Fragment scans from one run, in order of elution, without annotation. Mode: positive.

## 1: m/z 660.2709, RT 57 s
#;m/z (Th);abundance
1;97.0278;120
2;112.0526;68
3;131.0583;86
4;200.1282;130
5;218.1355;109
6;228.1226;133
7;246.1331;999
8;247.1400;137
9;339.1566;87
10;596.2880;71

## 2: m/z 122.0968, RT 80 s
#;m/z (Th);abundance
1;77.0378;241
2;78.0401;66
3;78.9878;68
4;79.0544;287
5;90.9514;69
6;91.0571;93
7;96.9937;126
8;103.0559;600
9;105.0690;999
10;106.0711;72

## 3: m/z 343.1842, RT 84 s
#;m/z (Th);abundance
1;86.0958;419
2;129.0998;207
3;141.0994;182
4;143.1252;166
5;189.0833;376
6;215.1411;999
7;272.1697;199
8;274.0155;158
9;301.0487;158
10;313.1055;169

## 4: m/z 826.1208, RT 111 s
#;m/z (Th);abundance
1;188.0691;641
2;203.2199;40
3;205.0965;211
4;206.1005;77
5;290.9331;40
6;443.1149;42
7;502.8181;39
8;622.0295;999
9;623.0342;127
10;675.8237;61

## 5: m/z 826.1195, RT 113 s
#;m/z (Th);abundance
1;91.0421;33
2;188.0714;440
3;205.0970;98
4;280.1231;35
5;549.8294;31
6;622.0294;999
7;623.0372;167
8;823.7993;33

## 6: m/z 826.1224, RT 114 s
#;m/z (Th);abundance
1;188.0691;266
2;189.0746;63
3;205.0968;195
4;622.0291;999
5;623.0353;169
6;747.0152;31

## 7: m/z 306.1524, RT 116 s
#;m/z (Th);abundance
1;91.0547;88
2;129.1023;112
3;172.0434;74
4;217.1348;113
5;244.1466;77
6;245.1278;999
7;246.1280;102
8;285.0744;73
9;287.1501;187
10;304.1771;507

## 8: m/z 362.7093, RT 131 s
#;m/z (Th);abundance
1;84.0796;386
2;110.0721;363
3;143.1174;999
4;171.1128;422
5;215.1161;240
6;228.1056;232
7;249.1463;543
8;255.1436;420
9;312.1672;386
10;313.1663;224

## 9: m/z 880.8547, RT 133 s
#;m/z (Th);abundance
1;188.1047;175
2;444.1749;459
3;488.2386;164
4;513.2032;172
5;545.7369;232
6;659.7772;211
7;787.8206;866
8;788.8264;206
9;877.1286;172
10;880.8583;999

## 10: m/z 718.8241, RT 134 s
#;m/z (Th);abundance
1;171.0755;250
2;244.1306;346
3;414.1991;360
4;511.2531;584
5;628.2670;261
6;654.7919;999
7;655.2941;489
8;655.7957;236
9;681.3221;672
10;718.8258;907

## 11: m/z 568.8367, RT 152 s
#;m/z (Th);abundance
1;86.0961;135
2;189.0869;93
3;213.0868;99
4;226.1191;165
5;229.1547;218
6;230.1134;999
7;231.1151;113
8;399.2242;291
9;468.2513;102
10;469.2455;97

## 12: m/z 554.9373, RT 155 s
#;m/z (Th);abundance
1;86.0956;391
2;116.0702;318
3;129.1009;344
4;136.0771;313
5;229.1538;281
6;263.1384;269
7;325.1447;340
8;435.5243;281
9;461.7054;303
10;554.9382;999

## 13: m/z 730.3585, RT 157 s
#;m/z (Th);abundance
1;86.0976;248
2;129.1016;224
3;155.0803;188
4;226.1525;241
5;227.0644;151
6;244.1638;999
7;300.1564;154
8;422.1573;461
9;488.2746;181
10;730.3626;733

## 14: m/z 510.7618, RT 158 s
#;m/z (Th);abundance
1;86.0935;309
2;120.0845;390
3;129.1003;395
4;136.0767;278
5;159.0930;462
6;188.0720;999
7;201.1219;288
8;205.0970;390
9;211.1451;362
10;229.1569;331

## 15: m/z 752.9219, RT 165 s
#;m/z (Th);abundance
1;215.1403;669
2;226.1170;165
3;245.1286;173
4;340.1611;206
5;344.1807;999
6;453.2453;190
7;465.2474;148
8;471.2347;147
9;588.3053;285
10;653.3649;252

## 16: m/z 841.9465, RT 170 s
#;m/z (Th);abundance
1;266.1122;215
2;365.1750;144
3;422.2062;999
4;423.2067;289
5;535.2877;397
6;536.2874;165
7;537.2962;239
8;574.8079;145
9;575.3054;170
10;667.1596;215

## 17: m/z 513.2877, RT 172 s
#;m/z (Th);abundance
1;84.0430;175
2;86.0958;387
3;120.0770;157
4;171.1472;513
5;217.1326;209
6;245.1117;999
7;342.1792;256
8;428.2758;155
9;453.2188;187
10;455.2675;244

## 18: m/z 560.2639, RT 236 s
#;m/z (Th);abundance
1;115.0583;30
2;184.0693;26
3;227.1868;32
4;288.9155;37
5;432.2733;25
6;504.2232;35
7;506.2428;40
8;518.1409;29
9;524.2714;43
10;560.2612;999

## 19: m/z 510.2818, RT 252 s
#;m/z (Th);abundance
1;84.0865;59
2;239.0967;93
3;405.1374;55
4;417.2449;60
5;474.2614;232
6;476.2646;87
7;490.9581;59
8;493.2924;58
9;507.2935;63
10;510.2842;999

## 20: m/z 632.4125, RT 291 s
#;m/z (Th);abundance
1;355.2633;999
2;356.2642;230
3;357.2687;43
4;373.2737;246
5;431.2760;224
6;432.2801;70
7;447.2432;99
8;465.2527;280
9;466.2512;97
10;483.2654;95

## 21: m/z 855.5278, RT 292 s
#;m/z (Th);abundance
1;355.2604;67
2;431.2776;282
3;447.2456;347
4;453.2577;122
5;465.2516;368
6;466.2559;72
7;483.2707;107
8;651.3831;69
9;651.8853;61
10;855.5327;999

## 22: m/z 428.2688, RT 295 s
#;m/z (Th);abundance
1;199.1488;39
2;245.1539;50
3;337.2529;54
4;355.2632;999
5;356.2663;211
6;357.2703;34
7;373.2720;57
8;411.2201;53

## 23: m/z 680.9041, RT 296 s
#;m/z (Th);abundance
1;245.1557;166
2;355.2615;999
3;356.2652;513
4;357.2688;152
5;373.2706;318
6;410.2632;281
7;428.7597;119
8;437.2717;166
9;437.7769;259
10;465.2525;317

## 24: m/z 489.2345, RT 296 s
#;m/z (Th);abundance
1;80.9467;367
2;429.2319;581
3;431.2744;709
4;432.2763;288
5;433.2490;189
6;447.2397;736
7;449.2817;187
8;453.2628;543
9;454.2657;218
10;465.2519;999

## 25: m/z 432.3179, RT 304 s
#;m/z (Th);abundance
1;90.9783;999
2;158.0802;890
3;158.9655;387
4;161.1341;387
5;167.0702;356
6;188.1184;410
7;211.1492;356
8;339.2681;952
9;352.8640;372
10;414.3145;418

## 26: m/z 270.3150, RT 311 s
#;m/z (Th);abundance
1;113.9629;69
2;140.0087;77
3;149.0975;65
4;181.9262;64
5;182.1716;64
6;184.2061;121
7;186.2217;696
8;186.9470;81
9;187.2292;115
10;270.3177;999

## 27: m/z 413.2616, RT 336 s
#;m/z (Th);abundance
1;80.9460;92
2;119.0865;999
3;135.0834;205
4;136.0865;98
5;250.9619;69
6;317.1069;107
7;393.0298;98
8;396.9659;69
9;411.2690;96
10;413.2675;501

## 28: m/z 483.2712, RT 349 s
#;m/z (Th);abundance
1;128.9549;113
2;213.0535;87
3;266.8989;44
4;310.8845;48
5;337.1404;53
6;417.0393;52
7;436.2530;52
8;437.2630;999
9;438.2644;182
10;447.2730;51

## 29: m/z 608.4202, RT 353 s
#;m/z (Th);abundance
1;357.2788;999
2;358.2821;304
3;394.2625;46
4;412.2742;67
5;413.2379;45
6;431.2466;128
7;432.2535;49
8;449.2620;217
9;467.2681;123
10;468.2754;47

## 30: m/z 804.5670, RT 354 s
#;m/z (Th);abundance
1;357.2792;32
2;415.2817;999
3;416.2854;198
4;433.2921;150
5;434.2966;31

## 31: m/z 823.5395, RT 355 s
#;m/z (Th);abundance
1;415.2802;139
2;431.2480;762
3;437.1904;246
4;437.2658;653
5;449.2625;223
6;450.2520;139
7;467.2692;306
8;468.2696;97
9;627.8979;113
10;823.5422;999

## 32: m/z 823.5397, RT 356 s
#;m/z (Th);abundance
1;415.2848;111
2;431.2434;332
3;432.2469;110
4;437.1919;211
5;437.2622;419
6;438.2640;89
7;449.2545;298
8;450.2611;132
9;467.2715;290
10;823.5392;999

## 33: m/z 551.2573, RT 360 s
#;m/z (Th);abundance
1;140.0722;94
2;415.2798;66
3;416.2872;61
4;431.2539;55
5;437.2637;999
6;438.2652;384
7;440.5384;50
8;451.2017;58
9;503.2644;58
10;505.2472;223

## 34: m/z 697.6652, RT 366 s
#;m/z (Th);abundance
1;90.9798;91
2;158.9609;109
3;360.3218;999
4;361.2309;81
5;361.3278;214
6;362.3325;113
7;415.2207;133
8;495.2269;198
9;563.2076;83
10;585.2083;93

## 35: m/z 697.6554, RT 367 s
#;m/z (Th);abundance
1;226.9530;145
2;304.9030;62
3;342.8996;53
4;360.3226;999
5;361.3241;178
6;362.8714;60
7;384.8745;52
8;400.9092;58
9;438.8630;58
10;588.7618;54

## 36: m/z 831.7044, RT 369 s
#;m/z (Th);abundance
1;128.9506;124
2;129.1412;93
3;158.9645;274
4;184.0731;999
5;185.0771;112
6;226.9476;162
7;352.8944;99
8;360.3214;164
9;478.8756;150
10;622.6030;118

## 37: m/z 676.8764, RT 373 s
#;m/z (Th);abundance
1;128.1057;97
2;184.0729;101
3;200.9517;999
4;226.9531;182
5;275.0982;83
6;275.9062;97
7;302.1385;89
8;352.8763;79
9;376.8765;103
10;437.0168;81

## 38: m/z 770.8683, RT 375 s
#;m/z (Th);abundance
1;158.9642;165
2;181.1212;115
3;184.0681;126
4;200.9564;262
5;226.9521;377
6;360.3250;97
7;437.1940;999
8;438.1914;282
9;586.9898;108
10;604.5174;212

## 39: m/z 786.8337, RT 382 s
#;m/z (Th);abundance
1;174.9525;323
2;184.0733;999
3;242.9332;163
4;294.8510;128
5;352.9136;244
6;378.9131;282
7;446.8192;185
8;470.8651;133
9;488.8432;130
10;514.8894;193

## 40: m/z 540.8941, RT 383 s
#;m/z (Th);abundance
1;90.9764;140
2;105.0723;136
3;200.9520;999
4;252.2685;118
5;252.8927;114
6;264.2679;559
7;265.2676;259
8;282.2809;188
9;413.1367;105
10;520.5080;134

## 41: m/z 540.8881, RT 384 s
#;m/z (Th);abundance
1;90.9780;101
2;132.9592;99
3;200.9508;999
4;201.9611;97
5;204.9238;75
6;241.1266;74
7;252.2694;174
8;264.2710;935
9;265.2772;110
10;522.6436;87

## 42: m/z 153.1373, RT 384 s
#;m/z (Th);abundance
1;82.0667;90
2;96.0818;146
3;153.1383;999

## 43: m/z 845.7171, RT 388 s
#;m/z (Th);abundance
1;90.9798;148
2;158.9648;63
3;184.0736;999
4;184.8900;59
5;190.9457;62
6;200.9522;122
7;226.9526;152
8;336.9236;65
9;578.8811;83
10;641.1110;62

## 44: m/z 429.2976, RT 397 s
#;m/z (Th);abundance
1;90.9769;863
2;121.0300;95
3;128.9487;74
4;130.1609;83
5;158.9636;999
6;196.9772;69
7;226.9487;186
8;240.2318;74
9;427.4777;155
10;429.3027;520

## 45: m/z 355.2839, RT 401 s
#;m/z (Th);abundance
1;77.0080;613
2;80.9468;999
3;92.0582;626
4;107.0888;573
5;133.0944;599
6;145.1032;586
7;159.1186;733
8;165.0438;666
9;212.1954;640
10;228.1850;772

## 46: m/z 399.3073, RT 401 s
#;m/z (Th);abundance
1;83.0498;78
2;113.0978;100
3;123.1174;118
4;165.0921;91
5;187.1104;80
6;227.1233;78
7;237.2414;85
8;265.2715;72
9;362.2876;102
10;399.3064;999

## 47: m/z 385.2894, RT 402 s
#;m/z (Th);abundance
1;186.2196;71
2;193.0850;101
3;245.1372;78
4;271.1955;72
5;303.0941;86
6;341.1820;69
7;343.2393;61
8;357.2360;88
9;383.2794;84
10;385.2911;999

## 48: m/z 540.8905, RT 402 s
#;m/z (Th);abundance
1;200.9505;999
2;226.9526;119
3;256.2619;117
4;264.2687;165
5;282.2757;109
6;283.2635;176
7;284.2886;118
8;294.8614;81
9;311.2965;125
10;362.8592;72

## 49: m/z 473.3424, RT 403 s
#;m/z (Th);abundance
1;132.9869;63
2;135.0073;89
3;161.0970;63
4;199.0716;80
5;200.9515;604
6;268.9393;72
7;320.8647;65
8;401.2659;79
9;406.0551;86
10;473.3437;999

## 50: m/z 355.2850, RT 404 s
#;m/z (Th);abundance
1;77.0043;545
2;78.9836;675
3;80.9438;545
4;84.0446;688
5;101.0410;999
6;119.0550;545
7;123.0403;558
8;149.0666;623
9;288.1548;519
10;293.1879;545

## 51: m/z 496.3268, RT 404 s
#;m/z (Th);abundance
1;83.0616;195
2;90.9770;774
3;94.0719;111
4;158.9649;999
5;185.8845;102
6;226.9506;611
7;250.1784;127
8;321.2398;118
9;347.7974;102
10;437.3518;102

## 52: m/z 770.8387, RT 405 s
#;m/z (Th);abundance
1;90.9754;112
2;184.0719;108
3;185.0786;98
4;226.9499;999
5;253.2623;133
6;307.3009;128
7;328.3226;96
8;362.9232;190
9;363.9301;122
10;437.1920;112

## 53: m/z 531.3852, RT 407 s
#;m/z (Th);abundance
1;90.9780;115
2;153.1236;47
3;278.2426;54
4;283.2641;575
5;284.2624;62
6;285.2502;46
7;285.2777;46
8;393.1948;52
9;496.8208;47
10;531.3862;999

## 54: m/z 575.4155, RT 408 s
#;m/z (Th);abundance
1;158.9686;120
2;200.9520;188
3;202.9543;76
4;203.0286;60
5;226.9560;58
6;238.9533;57
7;346.7823;60
8;373.1749;56
9;573.3724;72
10;575.4164;999

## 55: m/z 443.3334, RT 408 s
#;m/z (Th);abundance
1;126.9741;46
2;128.9530;64
3;147.0763;51
4;173.1349;46
5;217.0416;47
6;231.9354;63
7;374.8985;42
8;377.2452;71
9;440.4397;53
10;443.3331;999

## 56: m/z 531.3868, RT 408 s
#;m/z (Th);abundance
1;90.9800;52
2;145.0060;54
3;158.9625;67
4;209.1163;54
5;226.9505;77
6;256.2532;67
7;283.2630;999
8;284.2635;337
9;528.4899;61
10;531.3872;770

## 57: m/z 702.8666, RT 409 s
#;m/z (Th);abundance
1;90.9764;124
2;158.9641;159
3;184.0712;88
4;184.8869;42
5;226.9521;999
6;350.3589;72
7;362.9227;171
8;363.9311;55
9;430.9249;54
10;498.9001;41

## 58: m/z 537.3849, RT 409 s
#;m/z (Th);abundance
1;128.9521;103
2;200.9529;999
3;237.1100;76
4;256.2609;177
5;264.2673;185
6;282.2723;117
7;284.2978;95
8;311.2895;164
9;535.3661;66
10;537.3922;191

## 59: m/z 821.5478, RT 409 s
#;m/z (Th);abundance
1;146.9833;66
2;184.0735;999
3;185.0761;80
4;186.0794;58
5;200.9495;63
6;226.9494;76
7;280.9237;66
8;378.9026;52
9;641.6335;57
10;821.5491;190

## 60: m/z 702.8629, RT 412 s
#;m/z (Th);abundance
1;90.9763;86
2;101.0744;43
3;158.9632;277
4;159.9703;44
5;184.0780;47
6;226.9512;999
7;228.9600;82
8;294.8709;51
9;294.9417;66
10;362.9263;86

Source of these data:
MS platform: maXis
Strain: Propionibacterium acnes HL030PA1
Run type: medium control
Medium: fecal culture medium with bile salts
Extract: methanol
Time: 72 h anaerobic incubation
Method: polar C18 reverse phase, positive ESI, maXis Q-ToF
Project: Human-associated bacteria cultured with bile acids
